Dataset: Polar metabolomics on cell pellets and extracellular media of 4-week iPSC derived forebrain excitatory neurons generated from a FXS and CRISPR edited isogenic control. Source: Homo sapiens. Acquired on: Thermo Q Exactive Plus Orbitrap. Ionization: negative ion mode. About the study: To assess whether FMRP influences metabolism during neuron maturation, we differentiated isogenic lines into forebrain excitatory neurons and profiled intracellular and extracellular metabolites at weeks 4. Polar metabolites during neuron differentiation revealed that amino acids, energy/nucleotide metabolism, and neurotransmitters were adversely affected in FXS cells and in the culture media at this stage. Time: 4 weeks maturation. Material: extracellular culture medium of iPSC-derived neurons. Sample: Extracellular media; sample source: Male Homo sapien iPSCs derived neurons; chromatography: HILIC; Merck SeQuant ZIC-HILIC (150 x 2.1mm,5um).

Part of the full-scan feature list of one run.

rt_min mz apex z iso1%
7.34 396.078 3.5e5 - -
7.34 314.086 3.4e5 - -
7.34 121.028 3.2e5 - -
7.35 332.916 3.5e5 1 8
7.37 230.104 1.1e6 1 12
7.37 312.909 9.2e5 1 24
7.37 330.919 7.4e5 - -
7.37 172.957 5.9e5 - -
7.37 274.094 5.1e5 1 10
7.37 328.081 4.3e5 - -
7.37 209.934 4.2e5 - -
7.37 175.024 4.0e5 - -
7.37 186.113 2.9e5 - -
7.37 248.114 2.8e5 1 10
7.37 287.912 2.6e5 - -
7.37 329.923 2.4e5 - -
7.37 377.086 3.4e5 - -
7.39 117.020 1.3e6 - -
7.39 126.030 4.9e5 - -
7.39 136.014 4.3e5 - -
7.39 276.932 4.0e5 - -
7.39 141.020 3.7e5 - -
7.39 336.899 3.4e5 - -
7.39 195.067 3.0e5 - -
7.39 129.045 2.7e5 - -
7.39 127.014 2.5e5 - -
7.39 234.921 2.4e5 - -
7.41 160.062 1.1e6 - -
7.41 140.045 1.1e6 - -
7.41 151.061 8.5e5 - -
7.41 135.019 7.8e5 - -
7.41 109.003 6.4e5 - -
7.41 146.046 5.2e5 - -
7.41 94.040 4.9e5 - -
7.41 220.048 4.6e5 - -
7.41 156.041 4.4e5 - -
7.41 182.056 4.1e5 - -
7.41 172.028 3.7e5 - -
7.41 116.034 3.6e5 - -
7.41 171.030 2.7e5 - -
7.41 112.998 2.7e5 - -
7.41 266.081 2.7e5 - -
7.41 174.030 2.6e5 - -
7.41 122.054 2.5e5 - -
7.41 225.054 2.2e5 - -
7.44 198.954 8.3e5 - -
7.44 207.068 8.0e5 1 25
7.44 220.101 7.6e5 - -
7.44 288.909 6.5e5 - -
7.44 258.921 5.7e5 - -
7.44 162.842 4.8e5 - -
7.44 246.057 3.5e5 - -
7.44 252.942 3.1e5 - -
7.44 146.866 3.0e5 - -
7.44 233.924 2.6e5 - -
7.44 144.869 2.6e5 - -
7.44 311.912 2.4e5 - -
7.46 142.050 1.1e6 - -
7.46 284.049 9.5e5 - -
7.46 158.081 4.9e5 - -
7.46 164.839 4.2e5 - -
7.46 144.066 2.6e5 - -
7.46 186.042 2.5e5 - -
7.48 129.018 1.3e6 - -
7.48 191.019 4.7e5 - -
7.48 363.023 4.7e5 1 10
7.48 112.014 2.5e5 - -
7.48 167.045 2.1e5 - -
7.51 117.020 8.5e5 - -
7.51 134.894 2.4e5 - -
7.51 190.081 2.4e5 - -
7.51 151.070 2.2e5 - -
7.51 163.069 2.1e5 - -
7.53 134.046 4.6e5 - -
7.53 201.801 2.4e5 - -
7.53 149.071 2.2e5 - -
7.56 100.998 3.1e5 - -
7.56 215.068 2.7e5 - -
7.56 96.044 2.3e5 - -
7.58 76.987 1.0e6 - -
7.58 117.020 9.1e5 - -
7.58 73.016 8.4e5 - -
7.58 135.030 6.4e5 - -
7.58 115.014 4.5e5 - -
7.58 164.065 2.7e5 - -
7.58 168.077 2.2e5 - -
7.58 107.060 2.1e5 - -
7.60 148.070 2.1e5 - -
7.68 176.009 5.1e5 - -
7.68 215.032 3.1e5 - -
7.68 281.073 3.0e5 - -
7.68 300.130 9.4e5 1 15
7.75 72.008 1.3e6 - -
7.75 237.124 6.1e5 1 15
7.75 193.065 3.9e5 - -
7.75 203.028 3.0e5 - -
7.75 378.137 2.3e5 1 40
7.75 400.131 6.7e5 1 14
7.75 298.115 4.4e5 1 5
7.75 275.065 2.5e5 - -
7.75 460.168 2.5e5 1 16
7.77 118.045 5.8e5 - -
7.77 118.046 5.3e5 - -
7.77 245.095 5.2e5 - -
7.77 118.055 3.4e5 - -
7.77 118.059 3.0e5 - -
7.77 158.043 3.0e5 - -
7.77 118.091 2.4e5 - -
7.77 122.063 2.3e5 - -
7.79 117.020 4.8e5 - -
7.86 118.053 5.8e5 - -
7.86 239.040 3.0e5 - -
7.86 103.039 2.1e5 - -
7.89 328.028 2.1e5 - -
7.91 93.044 8.1e5 - -
7.91 110.071 6.2e5 - -
7.91 155.058 5.0e5 - -
7.91 117.019 4.0e5 - -
7.91 171.006 3.3e5 - -
7.91 135.030 3.0e5 - -
7.91 309.132 2.8e5 - -
7.94 160.081 3.6e5 - -
7.94 154.068 3.3e5 - -
7.98 176.043 9.6e5 - -
7.98 172.957 6.4e5 - -
7.98 154.055 2.6e5 - -
8.01 365.052 8.0e5 - -
8.01 367.047 3.1e5 1 17
8.01 216.036 2.6e5 - -
8.01 154.946 2.4e5 - -
8.08 370.087 2.5e5 1 15
8.10 87.044 1.0e6 - -
8.10 228.089 3.6e5 - -
8.10 117.019 3.2e5 - -
8.10 135.030 2.8e5 - -
8.10 165.077 2.8e5 - -
8.10 255.100 2.5e5 - -
8.10 118.004 2.2e5 - -
8.13 175.024 6.1e5 - -
8.13 121.028 4.7e5 - -
8.13 103.002 3.2e5 - -
8.15 113.023 9.6e5 - -
8.15 124.006 4.9e5 - -
8.15 361.087 3.5e5 1 8
8.15 297.009 3.1e5 - -
8.17 81.044 1.3e6 - -
8.17 93.008 9.0e5 - -
8.17 167.043 8.8e5 - -
8.17 117.019 3.6e5 - -
8.17 147.030 2.9e5 - -
8.17 135.030 2.6e5 - -
8.17 143.035 2.3e5 - -
8.18 481.165 2.7e5 1 17
8.22 146.058 2.3e5 - -
8.25 319.027 2.8e5 - -
8.27 299.098 4.5e5 - -
8.29 131.035 1.2e6 - -
8.29 225.089 2.2e5 - -
8.30 496.179 1.3e6 1 21
8.30 473.163 6.7e5 1 17
8.30 404.105 3.0e5 1 12
8.30 377.086 2.4e5 1 16
8.32 161.045 8.7e5 1 6
8.32 86.023 8.4e5 - -
8.32 308.098 3.3e5 1 12
8.34 188.056 8.3e5 - -
8.34 133.065 2.1e5 - -
8.39 131.035 2.3e5 - -
8.41 76.969 7.6e5 - -
8.41 176.043 5.8e5 - -
8.46 96.976 2.4e5 - -
8.49 128.034 9.2e5 - -
8.49 136.050 4.5e5 - -
8.49 131.035 3.3e5 - -
8.51 86.023 6.9e5 - -
8.53 93.045 3.3e5 - -
8.56 278.001 1.2e6 - -
8.56 91.029 1.1e6 - -
8.56 446.152 6.9e5 1 17
8.56 72.008 3.6e5 - -
8.56 144.027 2.5e5 - -
8.56 253.042 2.5e5 - -
8.58 151.062 1.3e6 - -
8.58 105.037 7.3e5 - -
8.58 146.045 6.4e5 - -
8.58 130.040 3.5e5 - -
8.58 131.035 3.4e5 - -
8.61 356.099 7.7e5 1 17
8.61 131.090 5.3e5 - -
8.61 243.071 3.4e5 1 3
8.61 102.055 2.2e5 - -
8.63 130.050 6.9e5 1 8
8.63 214.048 3.8e5 - -
8.63 131.035 3.0e5 - -
8.68 96.968 3.7e5 - -
8.68 182.058 2.1e5 - -
8.70 159.029 2.5e5 - -
8.71 264.073 2.6e5 1 10
8.73 136.043 1.0e6 - -
8.73 132.029 3.9e5 - -
8.73 160.061 3.5e5 - -
8.80 157.051 1.2e6 - -
8.80 134.035 1.2e6 - -
8.80 121.051 1.2e6 - -
8.80 105.045 1.2e6 - -
8.80 171.067 1.2e6 - -
8.80 118.040 1.2e6 - -
8.80 130.040 1.1e6 - -
8.80 120.056 1.1e6 - -
8.80 159.067 1.0e6 - -
8.80 133.051 1.0e6 - -
8.80 175.062 8.5e5 - -
8.80 186.078 8.1e5 - -
8.80 147.067 6.9e5 - -
8.80 107.024 6.9e5 - -
8.80 189.078 5.8e5 - -
8.80 149.046 5.7e5 - -
8.80 146.071 5.0e5 - -
8.80 144.056 5.0e5 - -
8.80 198.078 5.0e5 - -
8.80 177.077 4.9e5 - -
8.80 187.062 4.9e5 - -
8.80 160.051 4.7e5 - -
8.80 172.062 4.6e5 - -
8.80 173.082 4.3e5 - -
8.80 173.046 4.1e5 - -
8.80 216.089 4.0e5 - -
8.80 146.035 3.9e5 - -
8.80 119.024 3.8e5 - -
8.80 190.073 3.5e5 - -
8.80 201.078 3.4e5 - -
8.80 184.062 3.4e5 - -
8.80 134.046 3.2e5 - -
8.80 213.089 3.1e5 - -
8.80 214.073 3.0e5 - -
8.80 164.046 3.0e5 - -
8.80 161.082 2.7e5 - -
8.80 158.046 2.7e5 - -
8.80 185.082 2.6e5 - -
8.80 196.062 2.6e5 - -
8.80 228.089 2.4e5 - -
8.80 174.078 2.3e5 - -
8.80 164.082 2.2e5 - -
8.80 212.094 2.1e5 - -
8.82 133.040 3.3e5 - -
8.82 210.078 3.0e5 - -
8.82 183.067 2.1e5 - -
8.82 165.077 2.1e5 - -
8.85 122.035 1.4e6 - -
8.85 150.066 9.0e5 1 6
8.85 76.969 7.8e5 - -
8.85 90.008 6.9e5 - -
8.85 162.066 6.1e5 - -
8.85 202.073 4.5e5 - -
8.85 116.024 3.5e5 - -
8.85 96.055 2.9e5 - -
8.85 150.030 2.8e5 - -
8.85 181.071 2.7e5 - -
8.85 123.019 2.6e5 - -
8.85 174.066 2.5e5 - -
8.85 178.061 2.3e5 - -
8.87 136.051 1.4e6 - -
8.87 163.062 1.2e6 - -
8.87 124.050 9.5e5 - -
8.87 86.023 9.1e5 - -
8.87 95.024 8.7e5 - -
8.87 99.019 8.6e5 - -
8.87 108.019 6.9e5 - -
8.87 110.035 6.4e5 - -
8.87 93.008 6.2e5 - -
8.87 125.035 5.7e5 - -
8.87 152.046 4.2e5 - -
8.87 111.019 4.0e5 - -
8.87 94.003 4.0e5 - -
8.87 134.071 3.7e5 - -
8.87 166.061 3.5e5 - -
8.87 96.008 3.1e5 - -
8.87 135.030 2.9e5 - -
8.87 138.030 2.9e5 - -
8.87 225.089 2.6e5 - -
8.87 200.094 2.6e5 - -
8.87 98.035 2.5e5 - -
8.87 140.046 2.5e5 - -
8.87 120.019 2.4e5 - -
8.87 76.003 2.2e5 - -
8.87 137.046 2.1e5 - -
8.95 316.065 4.6e5 1 9
8.99 91.029 1.0e6 - -
8.99 154.946 6.2e5 - -
9.02 147.029 5.4e5 - -
9.02 131.035 3.5e5 - -
9.02 173.957 2.5e5 - -
9.02 117.018 2.4e5 - -
9.04 232.925 2.8e5 - -
9.06 237.091 8.0e5 - -
9.06 162.959 2.5e5 - -
9.06 208.934 2.4e5 - -
9.18 136.051 7.1e5 - -
9.18 72.992 3.5e5 - -
9.21 112.039 9.9e5 1 7
9.21 321.094 9.3e5 - -
9.21 145.013 7.4e5 - -
9.21 215.017 2.2e5 - -
9.23 190.017 4.4e5 - -
9.23 193.024 3.4e5 - -
9.26 131.034 1.1e6 - -
9.26 239.016 3.6e5 - -
9.28 101.023 1.0e6 - -
9.28 133.013 8.9e5 - -
9.28 186.078 7.2e5 - -
9.28 175.062 6.4e5 - -
9.28 146.071 4.2e5 - -
9.28 146.035 4.1e5 - -
9.28 201.077 3.6e5 - -
9.28 216.089 3.4e5 - -
9.28 210.078 3.1e5 - -
9.28 158.046 2.8e5 - -
9.28 156.056 2.6e5 - -
9.28 185.083 2.6e5 - -
9.28 166.061 2.3e5 - -
9.30 118.040 1.3e6 - -
9.30 120.056 1.3e6 - -
9.30 157.051 1.2e6 1 7
9.30 121.051 1.2e6 - -
9.30 105.045 1.1e6 - -
9.30 130.040 1.1e6 - -
9.30 136.051 1.1e6 - -
9.30 171.067 1.0e6 1 10
9.30 163.062 1.0e6 - -
9.30 159.067 9.2e5 - -
9.30 150.066 8.3e5 - -
9.30 90.008 8.1e5 - -
9.30 147.067 7.1e5 - -
9.30 162.066 6.6e5 - -
9.30 189.078 6.4e5 - -
9.30 172.062 5.4e5 - -
9.30 198.078 5.1e5 - -
9.30 144.056 5.0e5 - -
9.30 160.051 4.6e5 - -
9.30 119.024 4.4e5 - -
9.30 173.046 4.3e5 - -
9.30 133.040 4.0e5 - -
9.30 214.073 3.6e5 - -
9.30 108.055 3.4e5 - -
9.30 123.019 3.3e5 - -
9.30 174.067 3.2e5 - -
9.30 71.012 3.2e5 - -
9.30 134.071 3.0e5 - -
9.30 196.062 2.8e5 - -
9.30 133.059 2.7e5 - -
9.30 119.060 2.7e5 - -
9.30 138.030 2.7e5 - -
9.30 178.061 2.6e5 - -
9.30 96.055 2.3e5 - -
9.30 169.051 2.2e5 - -
9.30 142.040 2.2e5 - -
9.30 89.013 2.2e5 - -
9.30 164.082 2.1e5 - -
9.33 72.992 6.0e5 - -
9.35 187.062 5.3e5 - -
9.35 183.067 2.7e5 - -
9.35 228.089 2.7e5 - -
9.35 225.089 2.6e5 - -
9.38 122.035 1.3e6 - -
9.38 103.002 1.2e6 - -
9.38 195.039 1.2e6 1 9
9.38 134.035 1.1e6 - -
9.38 92.024 9.4e5 - -
9.38 133.051 8.7e5 - -
9.38 86.023 7.5e5 - -
9.38 625.086 7.2e5 - -
9.38 107.024 6.8e5 - -
9.38 193.026 6.0e5 - -
9.38 124.050 6.0e5 - -
9.38 75.007 5.4e5 - -
9.38 93.008 5.2e5 - -
9.38 87.044 5.2e5 - -
9.38 108.019 4.9e5 - -
9.38 177.077 4.2e5 - -
9.38 149.046 4.2e5 - -
9.38 202.073 4.2e5 - -
9.38 173.082 3.5e5 - -
9.38 116.024 3.5e5 - -
9.38 135.055 3.4e5 - -
9.38 184.062 3.2e5 - -
9.38 164.046 3.0e5 - -
9.38 152.046 2.9e5 - -
9.38 150.030 2.8e5 - -
9.38 213.089 2.6e5 - -
9.38 120.019 2.4e5 - -
9.38 188.057 2.4e5 - -
9.38 200.057 2.3e5 - -
9.38 151.050 2.2e5 - -
9.38 200.093 2.2e5 - -
9.38 193.047 2.1e5 - -
9.38 159.030 2.1e5 - -
9.40 101.023 1.2e6 1 5
9.40 157.013 5.5e5 - -
9.40 193.042 5.3e5 - -
9.40 140.011 2.7e5 - -
